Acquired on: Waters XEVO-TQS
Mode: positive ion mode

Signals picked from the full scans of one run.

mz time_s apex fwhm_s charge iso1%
167.051 391 1.5e7 24 - -
390.144 391 7.5e6 11 - -
389.952 391 6.4e6 10 - -
125.809 391 5.1e6 23 - -
83.668 391 3.5e6 17 - -
167.883 391 3.4e6 9 - -
68.298 391 3.4e6 13 - -
167.435 392 1.3e7 16 - -
389.824 392 6.0e6 13 - -
390.400 392 5.9e6 14 - -
390.336 392 5.8e6 22 - -
390.464 392 5.6e6 12 - -
125.873 392 5.4e6 24 - -
389.760 392 4.9e6 12 - -
84.053 392 4.7e6 58 - -
226.221 392 4.2e6 13 - -
390.592 392 4.1e6 11 - -
390.656 392 3.8e6 9 - -
126.257 393 6.2e6 51 - -
390.016 393 6.1e6 14 - -
136.824 393 3.9e6 34 - -
125.616 393 3.3e6 9 - -
126.065 394 5.2e6 52 - -
193.178 396 3.7e6 14 - -
136.760 396 3.5e6 9 - -
279.754 396 3.5e6 7 - -
148.991 396 3.4e6 24 - -
295.250 396 3.3e6 30 - -
126.385 397 4.5e6 21 - -
126.001 398 5.3e6 23 - -
174.927 398 3.6e6 17 - -
125.488 399 7.4e6 41 - -
83.989 399 4.9e6 25 - -
95.196 399 4.5e6 12 - -
280.010 399 4.2e6 15 - -
294.930 399 3.8e6 34 - -
136.952 399 3.6e6 8 - -
133.045 399 3.4e6 25 - -
124.592 400 1.2e7 34 - -
90.713 400 6.3e6 31 - -
57.794 400 5.2e6 18 - -
83.732 400 4.2e6 24 - -
180.883 400 3.3e6 12 - -
177.617 401 6.4e6 27 - -
119.404 401 6.1e6 28 - -
137.016 401 4.7e6 24 - -
132.981 401 4.3e6 52 - -
83.860 401 4.2e6 14 - -
136.888 401 3.7e6 5 - -
110.246 401 3.6e6 17 - -
139.577 401 3.5e6 12 - -
94.876 401 3.4e6 36 - -
125.424 402 1.3e7 39 - -
125.552 402 4.9e6 30 - -
132.853 402 4.5e6 9 - -
95.068 402 3.8e6 21 - -
267.844 402 3.6e6 16 - -
149.248 402 3.3e6 8 - -
177.873 403 1.2e7 25 - -
118.956 403 9.8e6 23 - -
118.828 403 7.7e6 33 - -
118.764 403 6.8e6 34 - -
112.040 403 4.8e6 55 - -
178.770 403 4.4e6 21 - -
226.093 403 3.7e6 7 - -
226.349 403 3.4e6 8 - -
124.720 404 1.7e7 38 - -
178.193 404 1.4e7 20 - -
178.450 404 8.1e6 22 - -
91.033 404 7.7e6 30 - -
57.986 404 6.5e6 41 - -
112.232 404 5.8e6 50 - -
58.242 404 5.5e6 47 - -
57.730 404 4.9e6 35 - -
179.410 404 4.6e6 17 - -
56.257 404 4.4e6 101 - -
178.898 404 4.0e6 34 - -
279.882 404 3.8e6 20 - -
119.020 405 1.1e7 17 - -
177.745 405 9.3e6 22 - -
118.700 405 7.1e6 36 - -
57.858 405 6.4e6 34 - -
58.114 405 5.8e6 33 - -
58.306 405 5.0e6 25 - -
446.104 405 4.4e6 12 - -
445.976 405 4.1e6 17 - -
178.642 405 4.0e6 13 - -
446.488 405 4.0e6 10 - -
446.296 405 3.7e6 15 - -
109.350 405 3.6e6 25 - -
125.360 406 1.8e7 39 - -
124.784 406 1.8e7 45 - -
124.656 406 1.5e7 38 - -
118.892 406 9.9e6 21 - -
119.212 406 7.9e6 26 - -
119.340 406 7.0e6 32 - -
118.636 406 6.3e6 34 - -
58.178 406 5.9e6 29 - -
118.572 406 5.6e6 29 - -
446.168 406 4.1e6 10 - -
292.945 406 4.0e6 40 - -
446.232 406 3.7e6 9 - -
123.183 406 3.6e6 13 - -
83.604 406 3.3e6 16 - -
178.321 407 1.2e7 23 - -
178.386 407 1.1e7 23 - -
90.841 407 7.9e6 18 - -
57.666 407 6.8e6 16 - -
91.226 407 6.7e6 28 - -
57.922 407 5.7e6 43 - -
91.354 407 4.7e6 26 - -
124.528 407 4.6e6 32 - -
59.844 407 4.4e6 7 - -
108.837 407 4.2e6 52 - -
84.117 407 4.1e6 23 - -
110.182 407 3.8e6 19 - -
445.848 407 3.8e6 13 - -
279.626 407 3.7e6 13 - -
178.578 407 3.7e6 14 - -
446.040 407 3.5e6 11 - -
178.129 408 1.4e7 25 - -
178.001 408 1.3e7 23 - -
178.065 408 1.2e7 22 - -
177.937 408 1.2e7 24 - -
178.257 408 1.1e7 26 - -
177.681 408 9.3e6 21 - -
90.905 408 8.1e6 28 - -
91.161 408 7.5e6 27 - -
178.514 408 6.3e6 16 - -
90.649 408 5.4e6 27 - -
179.154 408 5.1e6 51 - -
179.218 408 4.7e6 28 - -
446.424 408 4.6e6 11 - -
148.991 408 3.9e6 17 - -
193.114 408 3.5e6 10 - -
194.075 408 3.4e6 8 - -
511.987 408 3.3e6 19 - -
267.908 408 3.3e6 18 - -
91.290 409 5.7e6 27 - -
111.976 409 5.2e6 58 - -
56.129 409 4.6e6 129 - -
280.010 409 4.2e6 10 - -
295.314 409 4.2e6 9 - -
429.201 409 4.1e6 8 - -
446.360 409 3.6e6 10 - -
58.050 410 6.7e6 20 - -
111.783 410 5.2e6 51 - -
179.026 410 4.3e6 39 - -
109.990 410 4.0e6 24 - -
530.106 410 3.8e6 32 - -
268.100 410 3.6e6 20 - -
177.809 411 1.1e7 25 - -
90.969 411 7.1e6 28 - -
90.777 411 6.1e6 40 - -
178.834 411 4.7e6 27 - -
179.346 411 4.2e6 20 - -
293.201 411 3.9e6 40 - -
194.139 411 3.6e6 10 - -
91.097 412 6.7e6 30 - -
90.585 412 4.3e6 24 - -
84.181 412 4.1e6 39 - -
109.862 412 4.1e6 12 - -
219.177 412 3.9e6 7 - -
294.930 412 3.6e6 14 - -
279.946 412 3.6e6 12 - -
83.796 412 3.3e6 24 - -
70.219 413 1.1e7 48 - -
69.578 413 7.9e6 43 - -
84.309 413 4.3e6 36 - -
295.058 413 3.7e6 36 - -
219.049 413 3.4e6 10 - -
69.771 414 9.9e6 38 - -
112.296 414 6.0e6 51 - -
512.307 414 5.2e6 32 - -
179.282 414 4.8e6 36 - -
133.237 415 3.8e6 8 - -
137.144 415 3.8e6 8 - -
294.994 415 3.6e6 21 - -
111.655 415 3.6e6 13 - -
70.027 416 1.0e7 49 - -
94.748 416 4.2e6 30 - -
84.245 416 4.0e6 35 - -
111.719 416 3.8e6 13 - -
125.937 417 4.3e6 16 - -
122.863 417 3.7e6 5 - -
149.120 417 3.7e6 25 - -
152.642 417 3.6e6 10 - -
108.645 417 3.5e6 10 - -
181.011 417 3.5e6 9 - -
215.079 417 3.5e6 18 - -
94.876 417 3.4e6 9 - -
225.965 418 6.3e6 18 - -
125.809 418 5.2e6 23 - -
125.745 418 5.0e6 16 - -
111.847 418 5.0e6 56 - -
126.321 418 4.9e6 20 - -
530.170 418 4.8e6 40 - -
226.093 418 4.7e6 20 - -
69.514 418 4.6e6 25 - -
226.157 418 4.1e6 17 - -
109.926 418 4.0e6 18 - -
126.385 418 3.9e6 13 - -
183.252 418 3.3e6 16 - -
110.567 419 1.9e7 42 - -
70.283 419 8.4e6 43 - -
98.398 419 6.4e6 18 - -
99.423 419 5.7e6 16 - -
112.168 419 5.3e6 67 - -
225.901 419 4.9e6 15 - -
55.745 419 4.7e6 19 - -
112.360 419 4.3e6 38 - -
175.055 419 4.1e6 11 - -
226.221 419 4.0e6 9 - -
225.837 419 3.9e6 13 - -
279.754 419 3.8e6 18 - -
778.640 419 3.8e6 7 - -
164.745 419 3.6e6 13 - -
111.463 420 1.8e7 40 - -
167.179 420 1.4e7 20 - -
166.923 420 1.3e7 21 - -
140.154 420 7.6e6 29 - -
111.527 420 7.2e6 41 - -
167.563 420 5.8e6 17 - -
148.799 420 5.0e6 16 - -
226.029 420 4.5e6 11 - -
152.322 420 4.0e6 13 - -
125.873 420 4.0e6 16 - -
530.298 420 4.0e6 11 - -
55.809 420 4.0e6 132 - -
56.257 420 3.5e6 13 - -
289.295 420 3.4e6 12 - -
137.080 420 3.4e6 16 - -
70.091 421 1.1e7 42 - -
69.899 421 1.1e7 49 - -
70.155 421 1.0e7 59 - -
69.707 421 9.6e6 57 - -
69.642 421 9.2e6 48 - -
140.090 421 7.8e6 29 - -
140.026 421 7.4e6 41 - -
139.706 421 7.2e6 37 - -
110.503 421 7.0e6 26 - -
139.577 421 6.8e6 28 - -
140.218 421 6.7e6 32 - -
139.513 421 6.2e6 29 - -
67.913 421 4.4e6 6 - -
84.117 421 4.3e6 9 - -
67.849 421 4.3e6 18 - -
164.809 421 4.2e6 20 - -
293.009 421 4.2e6 33 - -
165.065 421 4.0e6 12 - -
80.786 421 3.7e6 18 - -
293.457 421 3.6e6 14 - -
69.835 422 1.1e7 41 - -
139.962 422 9.2e6 33 - -
70.347 422 7.2e6 34 - -
109.222 422 4.8e6 61 - -
111.911 422 4.7e6 41 - -
279.818 422 4.1e6 5 - -
95.068 422 3.9e6 9 - -
67.785 422 3.7e6 21 - -
294.994 422 3.5e6 10 - -
139.834 423 8.6e6 28 - -
139.770 423 7.5e6 28 - -
139.642 423 6.8e6 34 - -
289.103 423 4.9e6 12 - -
289.231 423 4.3e6 12 - -
289.167 423 4.2e6 14 - -
108.773 423 4.1e6 23 - -
530.618 423 3.7e6 20 - -
512.563 423 3.3e6 16 - -
511.923 423 3.3e6 26 - -
174.991 423 3.3e6 14 - -
174.927 423 3.2e6 8 - -
139.898 424 8.9e6 14 - -
140.346 424 6.8e6 39 - -
123.183 424 4.4e6 9 - -
288.847 424 3.5e6 12 - -
81.107 424 3.4e6 7 - -
67.721 424 3.3e6 11 - -
226.349 425 5.2e6 18 - -
226.285 425 4.4e6 15 - -
530.426 425 4.4e6 20 - -
60.100 425 4.2e6 11 - -
226.413 425 3.8e6 12 - -
108.709 425 3.7e6 14 - -
293.329 425 3.3e6 10 - -
530.362 426 4.4e6 50 - -
179.218 426 3.9e6 13 - -
530.554 426 3.7e6 19 - -
152.642 426 3.3e6 7 - -
164.937 427 3.7e6 5 - -
136.888 427 3.6e6 10 - -
151.041 427 3.4e6 7 - -
631.135 428 4.3e6 7 - -
288.975 428 4.2e6 9 - -
148.671 428 3.8e6 5 - -
225.773 428 3.6e6 16 - -
94.940 429 4.1e6 24 - -
149.312 429 4.0e6 15 - -
165.001 429 3.9e6 17 - -
265.155 429 3.6e6 7 - -
279.690 430 4.7e6 27 - -
137.016 430 4.2e6 11 - -
242.999 430 3.6e6 14 - -
530.234 430 3.4e6 36 - -
592.977 431 6.4e6 11 - -
109.286 431 4.0e6 13 - -
214.823 431 3.6e6 10 - -
138.553 431 3.5e6 11 - -
593.361 432 4.4e6 11 - -
593.489 432 4.4e6 6 - -
593.233 432 4.3e6 13 - -
99.743 432 4.1e6 17 - -
592.849 432 3.9e6 5 - -
95.260 432 3.5e6 30 - -
779.216 432 3.5e6 9 - -
593.041 433 4.3e6 10 - -
268.228 433 4.0e6 25 - -
292.817 433 3.8e6 16 - -
59.908 433 3.6e6 22 - -
778.832 433 3.3e6 9 - -
593.425 434 5.4e6 8 - -
592.913 434 5.2e6 10 - -
593.169 434 5.0e6 13 - -
95.004 434 4.4e6 9 - -
593.553 434 4.4e6 6 - -
593.105 434 4.0e6 11 - -
295.250 434 4.0e6 9 - -
82.644 434 3.9e6 16 - -
111.655 434 3.5e6 6 - -
56.065 435 5.3e6 125 - -
593.297 435 4.7e6 10 - -
267.908 435 4.1e6 5 - -
281.099 435 3.4e6 9 - -
280.907 435 3.3e6 8 - -
181.011 436 9.0e6 32 - -
180.819 436 7.4e6 28 - -
67.977 436 4.3e6 32 - -
55.745 436 3.9e6 13 - -
705.208 436 3.8e6 12 - -
281.163 436 3.6e6 10 - -
631.455 436 3.6e6 15 - -
146.942 436 3.5e6 19 - -
94.876 436 3.5e6 11 - -
181.395 437 8.5e6 32 - -
490.282 437 5.1e6 15 - -
489.834 437 4.6e6 5 - -
68.041 437 4.2e6 29 - -
91.033 437 4.0e6 8 - -
80.978 437 3.4e6 14 - -
181.203 438 1.1e7 27 - -
181.459 438 8.3e6 17 - -
180.755 438 6.9e6 32 - -
180.691 438 6.4e6 31 - -
239.925 438 6.0e6 24 - -
631.071 438 5.8e6 12 - -
181.523 438 5.4e6 26 - -
631.199 438 4.8e6 16 - -
490.602 438 4.6e6 7 - -
473.187 438 4.0e6 7 - -
215.207 438 3.9e6 14 - -
474.148 438 3.7e6 10 - -
90.841 438 3.6e6 9 - -
56.257 438 3.5e6 8 - -
240.437 439 6.7e6 20 - -
140.282 439 5.7e6 44 - -
240.117 439 5.5e6 31 - -
490.154 439 5.1e6 19 - -
240.501 439 4.6e6 14 - -
55.681 439 3.9e6 19 - -
67.657 439 3.7e6 8 - -
180.947 440 1.0e7 27 - -
181.331 440 9.7e6 33 - -
490.090 440 6.8e6 11 - -
490.410 440 6.0e6 16 - -
490.474 440 5.8e6 11 - -
490.538 440 4.9e6 14 - -
490.346 440 4.7e6 18 - -
489.962 440 4.2e6 14 - -
151.809 440 3.9e6 10 - -
68.169 440 3.7e6 35 - -
68.810 440 3.4e6 14 - -
58.563 441 1.8e7 115 - -
181.139 441 1.0e7 28 - -
490.218 441 4.9e6 14 - -
57.858 441 4.8e6 18 - -
472.995 441 4.6e6 18 - -
473.123 441 4.3e6 13 - -
175.120 441 4.3e6 14 - -
279.882 441 4.0e6 16 - -
215.079 441 3.9e6 7 - -
280.203 441 3.9e6 10 - -
174.927 441 3.8e6 11 - -
67.913 441 3.7e6 20 - -
473.315 441 3.7e6 5 - -
215.271 441 3.6e6 12 - -
181.075 442 9.3e6 32 - -
240.181 442 5.9e6 24 - -
240.053 442 5.9e6 26 - -
239.861 442 5.4e6 28 - -
